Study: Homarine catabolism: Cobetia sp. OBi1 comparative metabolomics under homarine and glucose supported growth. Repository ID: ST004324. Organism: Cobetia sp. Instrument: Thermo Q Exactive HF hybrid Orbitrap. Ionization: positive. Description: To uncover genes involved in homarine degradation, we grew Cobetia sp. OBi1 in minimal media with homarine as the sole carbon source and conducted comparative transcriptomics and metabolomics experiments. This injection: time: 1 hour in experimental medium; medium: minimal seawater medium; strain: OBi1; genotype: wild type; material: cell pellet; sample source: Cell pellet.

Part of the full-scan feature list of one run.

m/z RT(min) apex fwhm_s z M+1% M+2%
247.093 11.72 2.1e5 10 1 10 -
134.045 11.74 4.3e6 12 1 4 1
88.040 11.74 3.9e5 12 - - -
269.074 11.74 1.3e5 10 1 14 -
120.066 11.74 1.0e5 23 - - -
176.103 11.75 5.9e6 13 1 7 1
74.024 11.75 1.7e5 11 - - -
116.071 11.75 1.3e5 14 - - -
178.009 11.77 2.6e5 14 1 5 -
70.066 11.79 1.7e5 30 - - -
143.082 11.82 1.6e7 4 1 7 -
159.076 11.82 3.9e6 14 1 6 1
198.085 11.82 9.7e5 14 - - -
161.092 11.82 1.1e5 5 - - -
144.079 11.82 9.9e4 4 - - -
241.031 11.83 1.7e5 12 1 7 11
214.059 11.83 1.1e5 14 1 9 -
204.087 11.85 1.4e5 12 1 10 -
130.159 11.85 1.3e5 172 - - -
270.101 11.90 7.2e5 12 1 10 5
292.083 11.90 2.3e5 12 1 10 4
335.064 11.90 1.9e5 15 - - -
98.985 11.98 1.6e5 15 - - -
298.101 12.00 3.4e5 10 1 9 -
173.021 12.00 1.9e5 13 1 5 -
195.003 12.00 1.1e5 14 - - -
276.119 12.02 1.5e6 11 1 12 1
205.082 12.02 1.5e5 12 1 8 -
399.145 12.04 2.8e5 18 1 18 -
275.135 12.05 2.3e5 11 - - -
247.129 12.07 4.9e5 11 1 12 -
145.061 12.09 9.3e4 14 - - -
318.060 12.15 2.4e5 11 1 10 -
340.042 12.17 9.1e4 11 1 10 -
173.031 12.19 3.0e5 11 1 4 5
233.113 12.22 6.1e5 9 1 11 -
325.043 12.22 2.1e5 12 1 11 -
608.089 12.22 2.0e5 12 1 19 5
625.116 12.22 1.4e5 11 1 20 -
180.087 12.22 9.3e4 12 - - -
235.093 12.26 1.2e5 12 1 11 -
296.030 12.31 2.8e5 12 1 6 -
300.985 12.31 8.9e4 12 - - -
377.146 12.40 5.6e5 14 - - -
372.190 12.40 1.5e5 14 - - -
365.106 12.49 1.8e5 24 1 15 -
239.043 12.49 1.3e5 14 1 8 -
370.066 12.49 9.6e4 11 1 9 7
123.041 12.63 2.9e5 133 1 12 14
128.954 12.63 2.1e5 61 - - -
139.018 12.63 1.1e5 133 - - -
143.081 12.67 4.5e6 3 1 6 -
159.076 12.67 3.6e5 4 1 6 -
109.029 12.77 2.1e5 13 1 7 -
283.019 12.79 1.7e5 14 1 7 -
260.053 12.79 9.7e4 17 - - -
391.182 12.88 2.9e5 12 1 16 3
506.099 12.91 2.7e5 16 1 18 9
484.117 12.93 8.6e5 16 1 18 8
248.124 12.95 1.3e5 13 1 12 -
219.005 12.97 1.1e5 13 1 9 -
291.119 13.04 2.7e5 11 1 13 -
246.181 13.15 5.0e5 25 1 11 -
584.089 13.15 3.1e5 12 1 17 5
291.130 13.15 9.9e4 11 1 11 -
427.096 13.16 1.4e5 13 1 16 -
143.082 13.27 2.1e7 6 1 6 -
159.077 13.27 1.4e6 6 1 6 -
130.050 13.27 4.2e5 7 - - -
147.076 13.27 2.8e5 6 1 7 -
199.033 13.27 1.9e5 10 - - -
141.074 13.27 1.3e5 6 - - -
144.079 13.27 1.2e5 7 - - -
161.092 13.27 1.2e5 6 - - -
291.069 13.27 9.5e4 6 - - -
278.064 13.44 2.0e5 16 1 6 -
283.019 13.44 1.9e5 18 1 8 -
225.016 13.46 1.4e5 15 1 7 -
127.039 13.46 1.3e5 15 1 8 -
261.037 13.46 9.7e4 16 1 8 -
277.103 13.48 6.7e6 10 1 11 1
299.085 13.48 8.5e5 12 1 12 2
321.067 13.48 1.2e5 15 1 10 -
191.103 13.65 1.7e6 12 1 7 1
213.085 13.65 4.0e5 12 - - -
128.071 13.65 1.9e5 13 1 8 -
119.082 13.65 1.0e5 21 - - -
143.082 13.70 1.1e7 5 1 6 -
159.076 13.70 8.1e5 5 - - -
147.076 13.70 1.5e5 6 - - -
142.939 13.76 1.4e5 7 - - -
112.062 13.79 1.6e5 11 - - -
143.082 13.82 1.4e6 4 1 6 -
114.092 13.82 1.3e5 150 - - -
60.064 13.89 3.7e5 16 - - -
252.977 13.90 1.9e5 20 - - -
133.028 13.92 1.0e7 12 1 0 5
248.022 13.92 8.7e6 12 1 0 9
363.016 13.92 3.0e6 11 - - -
593.004 13.92 2.6e6 11 1 8 23
